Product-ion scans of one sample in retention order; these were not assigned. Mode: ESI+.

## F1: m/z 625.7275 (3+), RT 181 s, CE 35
```text
173.4601 999
177.1113 340
199.1246 133
221.1372 436
326.6655 97
424.5967 96
449.0363 93
549.6344 97
554.8267 102
786.7009 115
```

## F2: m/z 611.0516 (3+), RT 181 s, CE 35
```text
173.4563 999
173.4661 981
177.1113 795
199.1245 340
206.0506 236
221.1373 615
221.6381 227
229.6505 331
251.6640 223
1428.5043 236
```

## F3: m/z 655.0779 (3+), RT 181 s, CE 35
```text
173.4588 999
175.0957 89
177.1113 383
221.1372 176
229.6511 128
251.6631 89
309.1895 109
910.4896 93
1088.1698 91
1795.5077 85
```

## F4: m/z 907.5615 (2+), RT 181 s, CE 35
```text
147.3383 481
147.3560 678
147.3647 735
147.3732 544
173.4606 850
177.1114 999
397.2398 466
899.5458 517
1266.4175 563
1490.8823 492
```

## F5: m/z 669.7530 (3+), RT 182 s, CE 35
```text
173.4632 365
177.1114 999
199.1242 488
221.1372 966
235.4017 234
243.1505 295
265.1631 266
872.5458 250
1409.5601 243
1905.8774 232
```

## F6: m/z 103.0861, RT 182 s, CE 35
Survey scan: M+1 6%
```text
86.0596 999
```

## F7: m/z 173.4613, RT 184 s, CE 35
```text
105.0740 999
108.0951 965
165.1232 902
171.2142 874
```

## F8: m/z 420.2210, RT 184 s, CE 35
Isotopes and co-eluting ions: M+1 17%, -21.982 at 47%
```text
65.0466 23
71.0850 42
100.8999 26
189.0777 27
375.1986 61
402.2089 48
420.2206 999
```

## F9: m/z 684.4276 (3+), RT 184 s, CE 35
```text
173.4573 836
173.4664 331
177.1112 706
221.1375 319
353.2137 278
368.7474 253
429.0878 397
667.5325 999
1117.6284 271
1973.9442 292
```

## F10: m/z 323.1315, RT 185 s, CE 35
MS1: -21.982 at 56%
```text
74.9476 80
194.9265 102
286.6835 93
292.0070 104
323.1316 999
```

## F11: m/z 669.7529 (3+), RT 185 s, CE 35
```text
173.4649 999
177.1111 827
215.1376 382
221.1374 957
235.3169 400
317.7036 353
442.2636 358
481.2430 402
577.1688 368
1516.3457 442
```

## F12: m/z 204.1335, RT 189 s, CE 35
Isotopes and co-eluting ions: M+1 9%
```text
59.0600 261
59.9299 366
71.8767 266
91.9993 279
98.0595 911
116.9511 912
159.0751 444
202.1415 254
204.1373 999
```

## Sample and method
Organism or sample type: Homo sapiens
MS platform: Obitrap ID-X Tribrid
Clinical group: deceased body donor
Material: tibial bone
Time: 790 days post-mortem
Decomposition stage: Skeletonised
Method: HILIC, positive ESI, metabolomics
Dataset: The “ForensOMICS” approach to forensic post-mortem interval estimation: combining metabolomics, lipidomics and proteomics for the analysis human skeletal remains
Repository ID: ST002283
